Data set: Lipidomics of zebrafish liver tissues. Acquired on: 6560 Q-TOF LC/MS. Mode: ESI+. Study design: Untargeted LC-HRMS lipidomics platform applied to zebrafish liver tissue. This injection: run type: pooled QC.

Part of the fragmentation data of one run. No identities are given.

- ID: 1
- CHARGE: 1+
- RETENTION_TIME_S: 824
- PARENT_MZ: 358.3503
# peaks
83.0862 : 100

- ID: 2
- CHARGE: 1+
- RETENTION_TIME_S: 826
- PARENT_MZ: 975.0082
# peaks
104.9894 : 20
186.9943 : 51
228.9834 : 17
268.9974 : 100
350.9969 : 6
433.0043 : 58
515.0031 : 28
516.0062 : 5
551.6177 : 7
639.9984 : 33
667.9429 : 39
680.9836 : 7
720.9980 : 5
784.9673 : 12
809.5782 : 11
964.9468 : 9

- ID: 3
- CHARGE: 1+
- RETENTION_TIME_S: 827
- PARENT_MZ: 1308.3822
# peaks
269.0006 : 13
433.0046 : 77
515.0054 : 100
556.9998 : 63
597.0052 : 41
597.9192 : 11
639.0002 : 24
679.0111 : 27
680.0306 : 12
681.9778 : 25
761.0176 : 38
763.0356 : 7
803.0045 : 21
843.0231 : 28
844.0245 : 8
885.0121 : 10
925.0244 : 60
1004.9912 : 5
1007.0168 : 27
1089.0237 : 34
1131.0237 : 22
1132.5594 : 19

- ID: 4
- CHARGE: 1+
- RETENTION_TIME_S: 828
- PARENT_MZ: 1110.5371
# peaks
186.9944 : 18
228.9841 : 55
268.9987 : 100
392.9877 : 32
433.0058 : 50
474.9920 : 23
515.0073 : 85
556.9971 : 53
597.0092 : 27
638.9987 : 65
679.0145 : 21
680.0193 : 12
721.0027 : 99
722.0024 : 26
761.0187 : 14
803.0060 : 58
804.0053 : 12
843.0192 : 27
885.0038 : 34
886.0074 : 20
967.0120 : 32
1049.0065 : 23

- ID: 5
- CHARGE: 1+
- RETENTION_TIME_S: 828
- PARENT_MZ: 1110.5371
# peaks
268.9984 : 33
433.0044 : 47
515.0084 : 100
516.0054 : 22
556.9954 : 18
597.0057 : 27
639.0003 : 14
679.0121 : 25
679.8793 : 14
680.0168 : 14
721.0018 : 17
722.0047 : 17
803.0084 : 20
843.0204 : 38
885.0061 : 46
925.0251 : 19
967.0113 : 22
1007.0317 : 27
1008.0247 : 21
1049.0146 : 35
1050.0187 : 16
1089.0424 : 18

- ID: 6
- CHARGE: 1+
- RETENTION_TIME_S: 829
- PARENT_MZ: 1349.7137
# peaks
186.9939 : 20
268.9966 : 49
269.0774 : 5
433.0043 : 89
484.9930 : 23
515.0051 : 100
597.0175 : 14
639.0076 : 6
679.0122 : 21
720.9974 : 14
761.0211 : 26
843.0157 : 42
845.0324 : 11
853.5173 : 31
925.0276 : 9
1009.0018 : 22

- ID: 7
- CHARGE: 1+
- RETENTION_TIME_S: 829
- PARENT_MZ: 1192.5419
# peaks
104.9908 : 28
268.9973 : 59
433.0004 : 67
434.0056 : 18
515.0031 : 100
556.9956 : 31
597.0079 : 27
639.0007 : 47
679.0200 : 35
680.0162 : 17
721.0013 : 68
722.0046 : 13
761.0317 : 13
762.0178 : 22
802.9984 : 15
843.0236 : 32
884.9990 : 19
925.0288 : 41
967.0068 : 34
1010.0275 : 14
1049.0151 : 33
1050.0181 : 13

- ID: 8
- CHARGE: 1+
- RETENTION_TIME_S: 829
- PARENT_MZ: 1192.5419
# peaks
186.9940 : 32
268.9951 : 26
432.9998 : 19
515.0039 : 95
557.0015 : 18
597.0057 : 40
638.9967 : 48
679.0134 : 31
720.9969 : 16
761.0121 : 26
803.0067 : 26
803.9980 : 17
843.0148 : 100
885.0090 : 21
967.0133 : 24
1007.0208 : 85
1008.0332 : 25
1029.0088 : 17
1049.0109 : 83
1089.0255 : 50
1111.0212 : 23
1140.9941 : 17

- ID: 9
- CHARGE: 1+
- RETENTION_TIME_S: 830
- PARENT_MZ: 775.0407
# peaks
101.0618 : 5
119.0086 : 7
186.9672 : 11
186.9953 : 30
212.0398 : 38
268.9984 : 100
270.9997 : 22
299.0104 : 24
370.9869 : 23
392.9880 : 17
433.0121 : 11
447.0840 : 11
474.9921 : 28
509.3090 : 13
528.9640 : 18
624.9901 : 7
707.9937 : 17
709.0235 : 9
729.2660 : 16

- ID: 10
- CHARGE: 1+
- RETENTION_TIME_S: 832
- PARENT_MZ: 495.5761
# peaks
186.9933 : 41
268.9941 : 37
283.1715 : 76
392.9928 : 73
434.9690 : 100

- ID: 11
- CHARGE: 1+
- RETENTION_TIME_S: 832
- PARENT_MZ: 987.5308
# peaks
268.9997 : 80
351.0011 : 14
392.9901 : 32
433.0040 : 82
434.0079 : 9
434.9777 : 9
474.9915 : 20
515.0068 : 100
516.0088 : 21
556.9945 : 32
557.9988 : 9
597.0107 : 27
598.0125 : 8
639.0010 : 59
679.0076 : 20
680.9789 : 13
721.0038 : 36
722.0043 : 11
843.0201 : 14
885.0091 : 19
886.0223 : 14
967.0020 : 11

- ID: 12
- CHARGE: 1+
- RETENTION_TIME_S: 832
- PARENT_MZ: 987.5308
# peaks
112.0467 : 8
228.9841 : 9
268.9972 : 71
351.0009 : 17
392.9934 : 11
433.0054 : 42
474.9893 : 14
515.0069 : 100
556.9922 : 42
597.0100 : 28
638.9958 : 47
679.0143 : 21
680.0123 : 16
720.9991 : 54
761.0182 : 13
803.0008 : 32
804.0004 : 14
843.0192 : 20
885.0046 : 21
886.0068 : 18
945.9698 : 10
967.0054 : 31

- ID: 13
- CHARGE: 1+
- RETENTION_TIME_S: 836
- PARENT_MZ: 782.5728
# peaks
104.9918 : 23
184.0677 : 6
186.9950 : 33
228.9821 : 57
268.9977 : 100
270.0019 : 16
350.9990 : 10
392.9872 : 47
395.9356 : 6
433.0042 : 39
434.0066 : 6
474.9929 : 29
475.9934 : 8
515.0055 : 19
515.0502 : 6
517.0031 : 6
556.9954 : 49
597.0172 : 6
638.9935 : 9
640.9700 : 7
721.0000 : 5
722.9996 : 6

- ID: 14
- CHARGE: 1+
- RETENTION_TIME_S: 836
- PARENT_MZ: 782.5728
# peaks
64.9771 : 13
186.9941 : 33
228.9864 : 21
268.9982 : 100
350.9978 : 14
392.9892 : 82
433.0025 : 57
434.0061 : 30
474.9929 : 49
475.9980 : 10
515.0096 : 95
516.9725 : 12
556.9923 : 52
561.4446 : 12
598.9907 : 18
638.9983 : 36
639.9959 : 23
679.0198 : 12
680.9847 : 22
721.0013 : 44
722.0075 : 19
782.5676 : 33

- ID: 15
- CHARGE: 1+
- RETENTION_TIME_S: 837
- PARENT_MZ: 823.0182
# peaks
80.9516 : 5
89.0606 : 6
104.9927 : 8
186.9952 : 12
187.9999 : 11
228.9836 : 48
268.9991 : 100
270.0024 : 8
351.0036 : 13
368.9398 : 6
392.9906 : 41
393.9932 : 11
433.0067 : 41
474.9905 : 28
515.0071 : 24
516.9742 : 6
556.9938 : 21
576.9335 : 6
597.0104 : 7
639.0044 : 21
640.0002 : 5
721.0020 : 12

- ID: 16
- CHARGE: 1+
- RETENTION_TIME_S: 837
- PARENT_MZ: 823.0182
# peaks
228.9816 : 8
268.9986 : 100
350.9982 : 12
392.9909 : 33
433.0023 : 59
474.9899 : 22
515.0078 : 99
556.9957 : 41
575.9611 : 26
597.0212 : 10
638.9916 : 34
669.9899 : 9
679.0153 : 24
680.9803 : 14
708.4233 : 7
721.0001 : 49
721.9494 : 11
740.9315 : 18
741.1664 : 20
761.0184 : 17
762.9761 : 9
802.9969 : 38

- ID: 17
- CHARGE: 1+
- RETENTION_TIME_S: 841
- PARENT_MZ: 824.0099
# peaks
97.0655 : 17
186.9959 : 41
250.7649 : 58
269.0008 : 38
270.0001 : 43
392.0643 : 12
433.0026 : 100
434.9769 : 28
518.9686 : 14
534.9569 : 29
556.9972 : 35
558.0030 : 12
598.9684 : 15
638.9905 : 15
639.5195 : 18
680.9866 : 25
683.9627 : 51
708.3499 : 13
723.9575 : 15
732.9579 : 19
741.9614 : 14
742.9934 : 16
